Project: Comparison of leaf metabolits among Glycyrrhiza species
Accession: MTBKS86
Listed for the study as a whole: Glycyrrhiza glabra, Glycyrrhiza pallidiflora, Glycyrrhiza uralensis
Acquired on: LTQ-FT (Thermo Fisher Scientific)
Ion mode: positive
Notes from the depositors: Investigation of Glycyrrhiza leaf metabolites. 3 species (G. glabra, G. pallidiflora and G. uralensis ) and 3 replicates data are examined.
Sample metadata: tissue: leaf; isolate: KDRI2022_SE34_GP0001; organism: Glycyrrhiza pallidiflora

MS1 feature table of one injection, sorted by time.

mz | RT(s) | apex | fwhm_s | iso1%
1091.463 | 2490 | 4.0e4 | 19 | 60
1091.515 | 2490 | 3.9e4 | 19 | 59
1055.545 | 2490 | 3.5e4 | 16 | 40
1092.546 | 2493 | 8.3e4 | 22 | 36
595.283 | 2493 | 2.1e4 | 74 | -
311.995 | 2493 | 2.1e4 | 63 | -
299.085 | 2495 | 3.9e4 | 13 | -
907.366 | 2495 | 3.2e4 | 15 | -
299.089 | 2495 | 2.5e4 | 11 | -
767.459 | 2501 | 3.6e4 | 10 | 46
1123.648 | 2501 | 2.4e4 | 80 | 86
1036.606 | 2503 | 4.3e4 | 20 | 58
1041.562 | 2503 | 3.2e4 | 17 | -
540.947 | 2503 | 2.0e4 | 39 | -
380.032 | 2505 | 5.9e4 | 17 | 25
593.252 | 2505 | 4.5e4 | 94 | -
810.400 | 2505 | 4.0e4 | 33 | 86
371.112 | 2505 | 2.0e4 | 12 | -
469.354 | 2507 | 2.7e4 | 33 | -
779.459 | 2510 | 6.2e4 | 11 | 40
379.039 | 2510 | 2.9e4 | 32 | -
779.420 | 2510 | 2.4e4 | 13 | 40
307.994 | 2510 | 2.1e4 | 267 | -
810.373 | 2512 | 3.7e4 | 35 | 78
540.613 | 2512 | 2.8e4 | 33 | -
593.288 | 2512 | 2.7e4 | 35 | 27
311.995 | 2512 | 2.2e4 | 30 | -
594.256 | 2512 | 2.0e4 | 76 | -
1124.600 | 2512 | 2.0e4 | 72 | -
874.554 | 2514 | 4.0e4 | 31 | -
404.207 | 2515 | 2.4e4 | 9 | 35
236.184 | 2515 | 2.2e4 | 18 | -
1070.592 | 2517 | 5.4e4 | 26 | -
409.162 | 2517 | 5.1e4 | 7 | 26
1075.547 | 2517 | 2.3e4 | 11 | -
790.460 | 2518 | 2.0e4 | 18 | 47
371.103 | 2521 | 9.6e4 | 12 | 19
1040.051 | 2521 | 8.3e4 | 11 | 32
811.449 | 2521 | 4.7e4 | 15 | 35
371.117 | 2521 | 4.5e4 | 11 | -
1061.531 | 2521 | 4.1e4 | 12 | 71
1056.576 | 2521 | 3.4e4 | 15 | 55
353.094 | 2521 | 2.7e4 | 12 | -
795.415 | 2521 | 1.9e4 | 25 | -
1039.477 | 2523 | 7.0e4 | 14 | 60
1039.521 | 2523 | 5.8e4 | 15 | 58
893.490 | 2523 | 3.0e4 | 14 | 58
761.448 | 2523 | 2.5e4 | 14 | 43
1047.483 | 2523 | 2.3e4 | 11 | -
694.418 | 2525 | 9.4e4 | 13 | 22
347.200 | 2525 | 4.2e4 | 13 | 58
1118.724 | 2525 | 3.2e4 | 76 | -
358.164 | 2525 | 2.8e4 | 10 | -
347.197 | 2525 | 2.5e4 | 13 | -
907.506 | 2525 | 2.2e4 | 20 | -
349.678 | 2525 | 2.1e4 | 13 | -
347.205 | 2525 | 2.0e4 | 10 | -
515.322 | 2528 | 1.0e5 | 13 | 28
1353.743 | 2528 | 9.1e4 | 10 | 74
1046.557 | 2528 | 6.7e4 | 16 | 98
1054.067 | 2528 | 6.4e4 | 13 | 117
696.349 | 2528 | 6.0e4 | 13 | 59
879.509 | 2528 | 5.9e4 | 28 | 53
347.192 | 2528 | 5.6e4 | 10 | 45
338.679 | 2528 | 5.2e4 | 13 | 38
338.688 | 2528 | 5.1e4 | 10 | -
1125.686 | 2528 | 5.0e4 | 66 | -
347.201 | 2528 | 4.5e4 | 15 | 55
349.670 | 2528 | 3.9e4 | 13 | -
551.410 | 2528 | 3.8e4 | 22 | 29
1285.650 | 2528 | 2.9e4 | 15 | 71
353.260 | 2528 | 2.8e4 | 13 | -
347.694 | 2528 | 2.7e4 | 15 | -
795.454 | 2528 | 2.7e4 | 13 | 38
497.295 | 2528 | 2.3e4 | 13 | -
349.675 | 2528 | 2.2e4 | 13 | -
338.692 | 2528 | 2.0e4 | 10 | -
875.558 | 2528 | 1.9e4 | 32 | -
1071.595 | 2531 | 2.9e4 | 27 | -
1053.536 | 2531 | 1.9e4 | 13 | 70
349.681 | 2531 | 1.9e4 | 17 | -
235.181 | 2533 | 8.9e4 | 15 | -
309.999 | 2533 | 3.9e4 | 10 | -
1115.565 | 2533 | 2.7e4 | 27 | 76
866.564 | 2533 | 2.3e4 | 19 | 63
371.113 | 2536 | 9.3e4 | 9 | 21
379.039 | 2536 | 3.0e4 | 20 | -
938.512 | 2536 | 2.2e4 | 9 | 53
401.122 | 2539 | 1.9e4 | 6 | -
895.504 | 2541 | 6.5e4 | 20 | 54
409.162 | 2541 | 3.7e4 | 6 | -
299.127 | 2541 | 2.5e4 | 6 | -
890.497 | 2541 | 2.5e4 | 16 | 42
890.529 | 2541 | 2.2e4 | 16 | 54
925.414 | 2541 | 2.0e4 | 10 | -
531.293 | 2542 | 4.2e4 | 9 | 30
377.042 | 2542 | 3.9e4 | 44 | -
811.405 | 2542 | 3.3e4 | 12 | 35
806.455 | 2542 | 2.9e4 | 6 | 28
317.138 | 2544 | 8.2e4 | 7 | 17
